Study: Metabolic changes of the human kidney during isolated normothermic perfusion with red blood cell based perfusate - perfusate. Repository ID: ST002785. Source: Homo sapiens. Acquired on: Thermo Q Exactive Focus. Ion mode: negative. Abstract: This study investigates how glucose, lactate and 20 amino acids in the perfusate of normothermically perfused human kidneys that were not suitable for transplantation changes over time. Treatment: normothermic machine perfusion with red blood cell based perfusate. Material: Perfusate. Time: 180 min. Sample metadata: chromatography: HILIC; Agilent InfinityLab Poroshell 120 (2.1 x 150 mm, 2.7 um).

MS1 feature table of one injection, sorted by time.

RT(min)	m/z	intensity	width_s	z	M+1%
12.62	116.972	1.4e5	20	-	-
12.62	105.019	1.4e5	60	-	-
12.62	366.946	1.0e5	6	-	-
12.62	138.020	8.7e4	5	-	-
12.62	229.119	6.1e4	13	-	-
12.62	244.981	6.0e4	2	-	-
12.62	272.958	5.5e4	7	-	-
12.62	386.942	5.5e4	5	-	-
12.62	592.109	5.2e4	4	-	-
12.62	352.916	4.8e4	2	-	-
12.62	160.935	1.7e5	14	-	-
12.62	307.002	6.7e4	6	-	-
12.62	119.069	6.6e4	42	-	-
12.62	244.962	6.3e4	4	-	-
12.62	142.065	5.9e4	4	-	-
12.62	90.028	5.9e4	24	-	-
12.62	228.004	5.4e4	2	-	-
12.62	544.813	4.7e4	2	-	-
12.63	145.970	1.5e5	10	-	-
12.63	444.952	1.2e5	11	-	-
12.63	364.877	1.1e5	7	-	-
12.63	134.973	8.1e4	8	-	-
12.63	508.964	7.2e4	4	-	-
12.63	368.911	7.2e4	13	-	-
12.63	474.941	5.7e4	5	-	-
12.63	136.992	5.5e4	3	-	-
12.63	478.975	5.1e4	2	-	-
12.63	451.984	4.4e4	2	-	-
12.63	412.966	1.5e5	13	-	-
12.63	123.026	1.1e5	19	-	-
12.63	101.010	9.0e4	13	-	-
12.63	241.217	5.9e4	15	-	-
12.63	75.009	4.6e4	5	-	-
12.64	196.864	9.4e4	9	-	-
12.65	195.906	2.1e5	20	-	-
12.65	658.775	5.9e4	4	-	-
12.65	518.971	5.4e4	2	-	-
12.65	224.096	4.7e4	6	-	-
12.65	82.003	1.7e5	4	-	-
12.65	330.963	1.5e5	18	-	-
12.65	494.970	1.4e5	5	-	-
12.65	392.938	9.7e4	6	-	-
12.65	222.931	8.3e4	8	-	-
12.65	280.968	6.5e4	9	-	-
12.65	96.985	4.2e4	3	-	-
12.66	406.888	2.3e5	24	-	-
12.66	182.988	1.6e5	36	-	-
12.66	232.965	1.6e5	18	-	-
12.66	548.911	9.6e4	13	-	-
12.66	248.057	7.1e4	8	-	-
12.66	329.987	2.1e5	17	-	-
12.66	448.949	8.7e4	3	-	-
12.66	305.875	8.3e4	4	-	-
12.66	436.928	7.9e4	10	-	-
12.66	223.109	7.8e4	6	-	-
12.66	245.015	5.0e4	5	-	-
12.66	116.035	4.2e4	3	-	-
12.67	178.928	1.4e5	20	-	-
12.67	472.067	7.9e4	16	-	-
12.67	157.994	7.0e4	3	-	-
12.67	430.849	6.2e4	12	-	-
12.67	376.875	5.1e4	7	-	-
12.67	444.926	4.4e4	4	-	-
12.67	174.896	1.9e5	2	-	-
12.67	124.001	1.7e5	25	-	-
12.67	592.109	5.4e4	3	-	-
12.67	471.033	4.7e4	4	-	-
12.68	100.010	2.4e5	33	-	-
12.68	183.013	2.0e5	22	-	-
12.68	477.971	8.6e4	2	-	-
12.68	302.928	8.4e4	12	-	-
12.68	177.983	7.6e4	2	-	-
12.68	244.962	6.6e4	1	-	-
12.68	272.883	4.7e4	2	-	-
12.68	229.002	4.5e4	3	-	-
12.68	418.894	4.3e4	2	-	-
12.68	98.980	3.6e4	15	-	-
12.69	286.908	9.1e4	8	-	-
12.69	396.911	7.3e4	16	-	-
12.69	386.885	1.0e5	8	-	-
12.69	232.924	5.7e4	3	-	-
12.69	98.967	5.6e4	11	-	-
12.69	94.990	3.4e4	2	-	-
12.70	566.027	1.8e5	7	-	-
12.70	116.035	7.3e4	5	-	-
12.70	405.898	5.9e4	5	-	-
12.70	485.003	4.8e4	3	-	-
12.70	119.001	4.6e4	11	-	-
12.70	419.928	4.2e4	2	-	-
12.70	594.856	3.5e4	2	-	-
12.70	310.935	1.6e5	15	-	-
12.70	362.898	9.5e4	8	-	-
12.71	140.138	5.7e4	3	-	-
12.71	452.080	5.3e4	9	-	-
12.71	526.903	3.6e4	1	-	-
12.72	196.866	8.7e4	10	-	-
12.72	76.979	7.0e4	4	-	-
12.72	219.175	6.4e4	15	-	-
12.72	393.918	6.3e4	3	-	-
12.72	157.994	6.2e4	2	-	-
12.72	99.033	3.7e4	15	-	-
12.72	258.964	1.7e5	26	-	-
12.72	342.895	1.1e5	21	-	-
12.72	373.906	9.4e4	7	-	-
12.72	511.108	4.7e4	2	-	-
12.72	444.927	4.2e4	3	-	-
12.72	265.148	3.5e4	4	-	-
12.73	460.830	6.2e4	15	-	-
12.73	134.865	5.9e4	10	-	-
12.73	181.072	4.6e4	3	-	-
12.73	253.217	4.1e4	2	-	-
12.74	159.078	1.1e5	25	-	-
12.74	446.880	1.0e5	11	-	-
12.74	418.870	6.2e4	10	-	-
12.74	298.905	6.1e4	17	-	-
12.74	137.036	5.5e4	13	-	-
12.74	206.950	5.2e4	13	-	-
12.74	138.999	5.1e4	7	-	-
12.74	223.111	5.0e4	4	-	-
12.74	165.040	8.8e4	28	-	-
12.74	201.025	4.9e4	2	-	-
12.75	294.904	6.8e4	14	-	-
12.75	164.011	5.5e4	4	-	-
12.75	143.071	5.3e4	6	-	-
12.75	485.026	7.6e4	13	-	-
12.75	169.011	6.0e4	12	-	-
12.75	426.960	4.8e4	3	-	-
12.75	340.989	4.3e4	9	-	-
12.75	113.024	3.8e4	11	-	-
12.75	414.087	3.5e4	4	-	-
12.76	101.061	8.0e4	19	-	-
12.76	142.245	5.4e4	8	-	-
12.76	244.962	5.3e4	14	-	-
12.76	139.804	5.3e4	6	-	-
12.76	428.871	4.3e4	3	-	-
12.76	171.139	1.2e5	623	-	-
12.76	452.064	6.7e4	14	-	-
12.76	254.897	5.5e4	15	-	-
12.76	190.955	5.3e4	10	-	-
12.76	337.236	4.3e4	8	-	-
12.76	279.066	3.8e4	5	-	-
12.77	248.960	1.2e5	12	-	-
12.77	408.867	4.9e4	13	-	-
12.77	76.979	4.6e4	3	-	-
12.77	118.969	4.4e4	4	-	-
12.77	389.005	3.6e4	3	-	-
12.78	194.410	4.6e4	3	-	-
12.79	198.965	1.6e5	20	-	-
12.79	164.978	1.5e5	36	-	-
12.79	174.899	6.6e4	3	-	-
12.79	177.983	6.4e4	13	-	-
12.79	364.903	4.9e4	7	-	-
12.79	222.934	4.0e4	6	-	-
12.79	108.007	3.2e4	2	-	-
12.79	314.908	2.2e5	23	-	-
12.79	197.014	8.2e4	5	-	-
12.79	143.999	7.4e4	10	-	-
12.79	193.911	6.0e4	54	-	-
12.79	418.893	5.5e4	8	-	-
12.79	343.821	4.6e4	6	-	-
12.79	188.059	4.3e4	12	-	-
12.79	181.072	4.1e4	3	-	-
12.79	272.958	4.0e4	3	-	-
12.80	430.098	1.1e5	5	-	-
12.80	354.892	6.1e4	16	-	-
12.80	288.083	4.1e4	12	-	-
12.80	444.900	3.5e4	3	-	-
12.80	142.245	4.0e4	6	-	-
12.81	228.932	2.3e5	18	-	-
12.81	589.010	3.2e4	4	-	-
12.81	162.978	6.7e4	5	-	-
12.81	329.030	5.4e4	20	-	-
12.81	140.138	4.5e4	5	-	-
12.81	227.101	4.2e4	5	-	-
12.81	97.027	3.4e4	2	-	-
12.82	336.890	6.6e4	12	-	-
12.82	287.397	4.7e4	7	-	-
12.82	344.319	4.3e4	2	-	-
12.82	386.911	3.9e4	6	-	-
12.82	140.009	3.0e4	3	-	-
12.82	253.217	2.8e4	3	-	-
12.82	272.922	7.0e4	12	-	-
12.82	281.248	5.9e4	6	-	-
12.82	141.904	5.0e4	9	-	-
12.82	76.979	5.0e4	3	-	-
12.82	474.046	4.4e4	10	-	-
12.82	125.900	2.9e4	5	-	-
12.83	175.017	2.4e5	8	-	-
12.83	658.774	5.7e4	8	-	-
12.83	499.873	3.4e4	6	-	-
12.83	220.944	5.5e4	14	-	-
12.83	137.996	4.6e4	22	-	-
12.83	534.066	2.9e4	4	-	-
12.84	140.981	8.5e4	4	-	-
12.84	174.907	4.4e4	2	-	-
12.84	119.061	2.7e4	3	-	-
12.84	390.063	8.2e4	19	-	-
12.84	157.994	6.8e4	9	-	-
12.84	183.004	3.4e4	3	-	-
12.85	221.104	4.2e4	3	-	-
